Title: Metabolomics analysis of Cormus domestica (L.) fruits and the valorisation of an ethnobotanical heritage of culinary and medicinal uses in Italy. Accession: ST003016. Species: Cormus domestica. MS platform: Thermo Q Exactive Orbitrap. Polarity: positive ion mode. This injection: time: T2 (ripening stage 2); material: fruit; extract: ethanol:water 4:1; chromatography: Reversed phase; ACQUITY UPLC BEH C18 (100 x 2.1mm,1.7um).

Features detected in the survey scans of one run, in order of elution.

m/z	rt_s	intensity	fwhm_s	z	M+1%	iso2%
215.1279	331	1.3e6	3	-	-	-
313.1620	332	8.3e6	3	1	15	-
207.0987	332	1.2e6	8	-	-	-
185.1147	332	1.1e6	3	-	-	-
281.1358	332	1.6e6	7	-	-	-
635.2519	332	1.9e6	3	1	31	-
441.2094	332	1.6e6	3	1	22	-
325.0572	333	2.6e6	4	2	31	-
345.1519	333	4.3e6	3	1	17	-
457.1677	333	2.9e6	3	1	22	-
286.2012	333	1.4e6	3	-	-	-
569.3140	333	1.3e6	2	1	29	-
299.1829	333	1.1e6	3	-	-	-
599.1969	333	2.6e6	3	1	30	-
334.0626	333	1.7e6	3	2	30	-
630.1340	333	1.7e6	3	2	54	-
263.1260	333	1.6e6	5	-	-	-
258.1699	333	1.3e6	3	-	-	-
387.1987	334	1.8e6	7	1	22	-
325.1257	334	1.3e6	4	-	-	-
299.1465	334	1.2e6	3	-	-	-
366.2119	334	1.1e6	3	-	-	-
239.1250	335	2.0e6	4	-	-	-
153.1272	335	4.2e6	3	1	10	-
399.1987	336	2.1e6	3	1	24	-
129.0908	336	1.3e6	4	-	-	-
271.1514	336	2.1e6	4	1	12	-
415.1935	337	3.0e6	3	1	22	-
211.0937	337	2.0e6	4	-	-	-
249.1095	337	2.0e6	4	1	14	-
281.1722	337	1.9e6	3	1	13	-
257.1720	337	1.6e6	4	-	-	-
140.0680	337	1.4e6	18	-	-	-
343.1726	337	1.3e6	7	1	17	-
273.0755	337	2.2e6	3	1	16	-
435.1283	337	2.5e6	3	1	24	-
457.1102	337	1.7e6	3	1	22	-
211.1305	338	1.1e6	3	-	-	-
263.1252	338	1.7e6	5	-	-	-
339.7673	338	1.3e6	3	2	37	-
295.1515	338	5.9e6	3	1	17	-
341.1569	338	4.8e6	6	1	17	-
318.2274	338	2.2e6	3	1	18	-
193.1223	338	2.3e6	3	1	14	-
133.1010	338	1.9e6	3	-	-	-
331.1725	338	1.7e6	3	-	-	-
390.2119	338	1.5e6	3	-	-	-
336.2014	338	1.3e6	5	-	-	-
437.1440	338	1.3e6	3	1	24	-
271.0852	338	1.2e6	2	-	-	-
151.1116	339	5.2e6	3	1	11	-
111.0803	339	2.9e6	3	-	-	-
93.0698	339	1.9e6	3	-	-	-
277.1409	339	1.6e6	3	-	-	-
255.1588	339	1.5e6	3	-	-	-
211.1329	339	1.1e6	3	-	-	-
83.0854	340	3.3e6	3	-	-	-
480.1286	340	1.2e6	3	-	-	-
229.0745	340	5.3e6	3	1	10	-
487.2146	340	3.4e6	3	1	21	-
511.1692	340	3.0e6	3	1	18	-
405.3145	340	2.4e6	3	2	51	-
324.2015	340	2.4e6	3	1	15	-
253.0410	340	2.3e6	3	-	-	-
352.2327	340	2.1e6	4	1	16	-
465.1732	340	2.0e6	3	1	21	-
265.1641	340	2.0e6	3	-	-	-
875.4087	340	1.8e6	3	1	49	-
245.0469	340	1.7e6	3	-	-	-
446.1905	340	1.6e6	2	2	47	-
255.0380	340	1.3e6	3	-	-	-
207.1589	340	1.2e6	11	-	-	-
143.0337	340	2.1e6	7	-	-	-
416.3055	340	2.0e6	3	2	56	-
535.1360	340	1.1e6	3	-	-	-
305.1432	340	1.1e6	2	2	31	-
145.1221	340	1.1e6	9	-	-	-
195.0989	341	7.3e6	3	1	10	-
325.1128	341	1.5e6	4	-	-	-
243.1701	341	4.5e6	3	1	13	-
265.1521	341	6.7e6	3	1	11	-
507.2045	341	3.9e6	3	1	21	29
502.2491	341	2.0e6	3	1	20	-
488.2698	342	2.1e6	3	1	28	-
309.1906	342	6.9e6	3	1	14	-
129.1272	342	6.9e6	3	1	10	-
111.1167	342	6.7e6	3	1	9	-
229.1407	342	4.9e6	11	-	-	-
147.1377	342	4.6e6	3	1	9	-
255.0987	342	3.1e6	3	2	23	-
143.1065	342	1.5e6	4	-	-	-
555.1957	342	1.3e6	3	1	28	-
103.0752	342	1.2e6	97	-	-	-
213.1457	343	3.5e6	4	1	12	-
173.1534	343	1.9e6	4	-	-	-
257.1721	343	1.2e6	4	-	-	-
231.1589	343	6.2e6	3	1	12	-
410.2382	343	2.3e6	3	1	18	-
535.2147	343	1.2e6	3	-	-	-
195.1378	343	1.2e6	4	-	-	-
443.2248	344	2.0e6	3	1	22	-
461.1778	344	1.3e6	2	-	-	-
181.0829	344	1.1e6	12	-	-	-
292.2269	344	3.3e6	3	1	22	-
371.1674	345	5.8e6	4	1	18	-
435.0919	345	1.7e6	3	1	20	-
249.1095	345	2.7e6	4	1	13	-
227.1276	345	2.3e6	4	1	11	-
373.3170	346	1.8e6	3	1	20	-
328.2593	346	1.1e7	3	1	18	-
295.1515	346	8.4e6	3	1	16	-
318.2274	346	2.4e6	5	1	17	-
414.1392	346	2.1e6	4	1	16	-
267.1201	346	1.9e6	5	-	-	-
419.0946	346	5.0e6	3	1	20	-
147.0439	346	3.1e6	3	1	12	-
215.0549	346	1.6e6	4	-	-	-
545.1990	346	3.9e6	3	1	27	-
131.0338	346	2.5e6	4	-	-	-
187.1327	346	2.2e6	4	-	-	-
179.0702	346	1.7e6	4	-	-	-
221.1174	346	1.5e6	3	-	-	-
235.0599	346	1.5e6	3	-	-	-
163.0752	346	1.5e6	4	-	-	-
345.1695	346	1.4e6	3	1	27	-
331.1538	346	1.4e6	3	-	-	-
197.0780	346	1.3e6	8	-	-	-
275.0524	346	1.2e6	3	-	-	-
540.2437	346	1.1e6	3	-	-	-
262.2012	347	3.3e6	3	1	15	-
99.0803	347	2.7e6	4	-	-	-
173.1171	347	1.5e6	4	-	-	-
360.2555	347	5.7e6	3	1	11	-
155.1065	347	4.6e6	4	1	11	-
697.5220	347	3.1e6	3	1	41	9
627.2409	347	1.3e6	4	1	38	-
109.0647	347	2.6e6	4	-	-	-
183.1018	347	2.0e6	4	-	-	-
719.5039	347	1.3e6	3	1	44	-
173.0808	348	6.5e6	3	1	9	-
201.1120	348	6.0e6	3	1	11	-
127.0752	348	2.9e6	3	-	-	-
155.0701	348	2.7e6	3	-	-	-
137.0596	348	2.2e6	3	-	-	-
303.0750	348	1.3e6	3	-	-	-
355.1725	348	7.2e6	5	1	18	-
401.2144	348	4.8e6	3	1	23	-
360.7572	348	2.3e6	3	-	-	-
350.2174	348	1.6e6	4	1	18	-
379.2324	348	1.5e6	3	-	-	-
199.1691	348	1.1e6	4	-	-	-
127.1116	348	4.8e6	5	1	9	-
495.2431	348	1.2e6	4	-	-	-
145.1222	349	1.1e7	3	1	8	-
153.1272	349	7.6e6	4	1	11	-
171.1377	349	4.7e6	3	1	11	-
512.2699	349	4.5e6	3	1	28	-
143.0337	349	2.2e6	15	-	-	-
323.1463	349	1.7e6	4	1	15	-
211.1300	349	7.5e6	3	1	9	-
343.1726	349	1.3e6	4	-	-	-
233.1145	349	1.9e6	4	-	-	-
166.9847	349	1.3e6	142	-	-	-
341.1569	350	2.8e6	6	1	19	-
267.1565	350	1.1e6	3	-	-	-
329.1569	350	8.5e6	4	1	15	-
417.1177	350	5.2e6	3	1	21	-
167.1040	350	2.2e6	3	-	-	-
439.0997	350	1.3e6	3	1	26	-
243.1226	350	1.1e6	3	-	-	-
253.1044	351	3.5e6	3	1	12	-
321.1307	351	1.1e6	4	-	-	-
273.1671	351	3.9e6	9	1	13	-
237.1457	351	1.7e6	3	-	-	-
311.1464	351	1.6e6	3	-	-	-
251.1851	351	1.3e6	8	-	-	-
281.1722	352	4.7e6	2	1	16	-
163.1327	352	8.1e6	5	1	9	-
313.1620	352	6.4e6	2	1	13	-
299.1828	352	1.5e6	3	-	-	-
208.1905	352	1.5e6	4	-	-	-
107.0702	352	1.6e6	6	-	-	-
471.0894	353	4.6e6	3	1	24	-
216.1592	353	2.4e6	3	1	10	-
449.1063	353	6.0e6	3	1	20	-
177.0544	353	3.1e6	3	1	9	-
209.0809	353	1.8e6	3	-	-	-
444.1498	353	1.5e6	3	1	27	-
131.0337	353	1.7e6	3	-	-	-
314.6737	353	1.5e6	3	-	-	-
111.1167	353	1.3e6	3	-	-	-
294.7086	354	3.3e6	2	2	38	-
583.4539	354	2.7e6	3	1	39	-
302.6908	354	6.5e6	3	2	32	-
611.4851	354	5.3e6	3	1	36	7
173.9847	354	2.2e6	4	-	-	-
604.3828	354	1.6e6	3	1	37	-
310.6769	354	1.4e6	3	2	40	-
451.1571	354	1.6e6	3	1	24	-
427.1572	354	1.5e6	3	-	-	-
